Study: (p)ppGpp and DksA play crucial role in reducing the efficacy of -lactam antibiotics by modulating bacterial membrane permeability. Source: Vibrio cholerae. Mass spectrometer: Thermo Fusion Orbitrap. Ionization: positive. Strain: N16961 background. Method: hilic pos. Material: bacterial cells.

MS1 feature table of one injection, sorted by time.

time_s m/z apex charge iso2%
358 355.011 7.7e4 - -
358 148.043 7.0e4 - -
358 232.923 6.9e4 - -
358 344.091 5.5e4 - -
358 212.939 4.4e4 - -
358 806.079 4.4e4 - -
358 318.166 4.4e4 - -
358 284.873 4.0e4 - -
358 359.007 3.4e4 - -
358 392.968 2.8e4 - -
358 389.203 1.6e4 - -
358 190.107 1.5e4 - -
358 423.235 1.5e4 - -
358 390.988 1.4e4 - -
358 446.225 1.2e4 - -
358 392.985 1.2e4 - -
358 89.060 7.2e3 - -
360 220.082 4.7e4 - -
360 357.008 4.5e4 - -
360 923.712 3.7e4 2 -
360 923.461 3.5e4 - -
360 375.188 2.7e4 - -
360 318.130 2.3e4 - -
360 256.069 2.2e4 - -
360 277.265 1.4e4 - -
360 172.097 1.1e4 - -
360 292.220 8.9e3 - -
361 328.133 2.5e4 - -
361 923.211 1.7e4 - -
361 275.125 1.1e4 - -
363 359.265 1.0e5 - -
363 625.116 9.9e4 - -
363 148.039 8.8e4 - -
363 430.963 7.5e4 - -
363 757.265 7.0e4 1 -
363 648.272 6.6e4 - -
363 525.183 6.3e4 - -
363 598.035 5.4e4 - -
363 418.068 4.5e4 - -
363 288.155 4.5e4 - -
363 286.080 4.1e4 - -
363 376.102 3.7e4 - -
363 927.711 3.5e4 - -
363 242.054 3.4e4 - -
363 192.024 2.9e4 - -
363 241.118 2.3e4 - -
363 353.111 2.1e4 - -
363 192.159 2.1e4 - -
363 495.068 2.1e4 - -
363 107.070 1.5e4 - -
363 267.134 1.4e4 - -
365 131.034 9.8e4 - -
365 333.061 6.2e4 - -
365 355.052 6.1e4 - -
365 327.107 5.9e4 - -
365 375.115 5.9e4 - -
365 290.135 5.5e4 - -
365 344.182 5.4e4 - -
365 686.228 4.7e4 - -
365 131.047 4.6e4 - -
365 384.188 4.2e4 - -
365 227.034 4.2e4 - -
365 289.151 4.1e4 - -
365 927.961 4.1e4 - -
365 614.388 3.9e4 - -
365 563.139 3.9e4 - -
365 85.029 3.8e4 - -
365 258.145 3.1e4 - -
365 328.091 3.0e4 - -
365 314.146 2.7e4 - -
365 200.176 2.7e4 - -
365 206.102 2.6e4 - -
365 352.091 2.2e4 - -
365 134.081 2.1e4 - -
365 206.067 2.1e4 - -
365 320.145 2.0e4 - -
365 255.243 2.0e4 - -
365 272.064 1.7e4 - -
365 139.050 1.6e4 - -
365 300.119 1.4e4 - -
365 109.076 1.3e4 - -
367 148.540 1.0e5 - -
367 157.061 9.7e4 - -
367 605.018 8.9e4 - -
367 476.188 7.1e4 - -
367 691.102 6.0e4 - -
367 315.109 5.4e4 - -
367 146.081 5.2e4 - -
367 370.172 3.9e4 - -
367 322.295 3.8e4 - -
367 295.096 3.6e4 - -
367 308.243 3.5e4 - -
367 354.177 3.4e4 - -
367 132.077 3.2e4 - -
367 333.052 3.0e4 - -
367 213.098 2.8e4 - -
367 289.274 2.6e4 - -
367 536.165 2.4e4 - -
367 316.150 2.4e4 - -
367 233.113 2.4e4 - -
367 117.066 2.0e4 - -
367 180.077 1.7e4 - -
367 151.097 1.6e4 - -
367 455.225 1.5e4 - -
367 195.113 1.4e4 - -
367 290.269 1.2e4 - -
368 276.119 1.0e5 - -
368 314.075 9.3e4 - -
368 405.010 8.8e4 - -
368 253.130 8.3e4 - -
368 134.045 7.9e4 - -
368 213.123 7.8e4 - -
368 846.313 6.4e4 - -
368 74.060 6.3e4 - -
368 300.059 6.1e4 - -
368 356.076 6.0e4 - -
368 293.150 5.3e4 - -
368 729.230 5.3e4 - -
368 422.036 4.5e4 - -
368 469.277 3.8e4 - -
368 162.112 3.8e4 - -
368 262.103 3.8e4 - -
368 273.242 3.3e4 - -
368 897.217 3.2e4 1 -
368 284.161 3.1e4 - -
368 144.066 2.8e4 - -
368 274.069 2.2e4 - -
368 285.098 2.2e4 - -
368 370.052 2.1e4 - -
368 284.135 1.9e4 - -
368 213.233 1.8e4 - -
368 385.112 1.8e4 - -
368 346.161 1.7e4 - -
368 159.076 1.5e4 - -
368 194.102 1.5e4 - -
370 386.026 9.6e4 - -
370 730.243 9.2e4 1 -
370 620.100 6.9e4 - -
370 270.145 6.6e4 - -
370 331.054 5.8e4 - -
370 389.251 5.1e4 - -
370 344.086 4.6e4 - -
370 313.091 4.1e4 - -
370 259.093 2.9e4 - -
370 428.037 2.7e4 - -
370 416.287 2.0e4 - -
370 274.140 1.8e4 - -
370 342.166 1.8e4 - -
370 349.067 1.7e4 - -
370 266.088 1.7e4 - -
370 174.128 1.5e4 - -
372 306.130 9.6e4 - -
372 184.144 8.8e4 - -
372 382.172 8.0e4 - -
372 649.246 6.5e4 - -
372 248.933 6.2e4 - -
372 129.066 5.9e4 - -
372 315.059 5.9e4 - -
372 246.917 5.6e4 - -
372 345.250 5.5e4 - -
372 132.066 4.9e4 - -
372 449.117 4.4e4 - -
372 257.053 3.7e4 - -
372 331.045 3.5e4 - -
372 378.080 3.0e4 - -
372 340.081 2.8e4 - -
372 210.977 2.8e4 - -
372 342.070 2.3e4 - -
372 230.943 2.3e4 - -
372 621.842 2.2e4 - -
372 689.121 1.9e4 - -
372 396.080 1.8e4 - -
372 205.082 1.5e4 - -
372 616.045 1.5e4 - -
372 195.003 1.2e4 - -
374 288.203 1.0e5 - -
374 285.119 9.5e4 1 -
374 231.026 6.3e4 - -
374 138.055 5.9e4 - -
374 665.241 5.7e4 - -
374 515.319 4.4e4 - -
374 377.975 4.3e4 - -
374 324.046 4.0e4 - -
374 290.964 3.8e4 - -
374 97.029 3.7e4 - -
374 478.952 3.7e4 - -
374 76.039 3.7e4 - -
374 149.027 3.5e4 - -
374 263.106 3.1e4 - -
374 253.008 3.1e4 - -
374 232.959 2.7e4 - -
374 336.140 2.7e4 - -
374 536.957 2.6e4 - -
374 168.066 2.2e4 - -
374 476.936 1.9e4 - -
374 308.936 1.4e4 - -
374 74.024 1.2e4 - -
374 345.071 9.8e3 - -
374 453.168 9.5e3 - -
375 150.112 1.0e5 - -
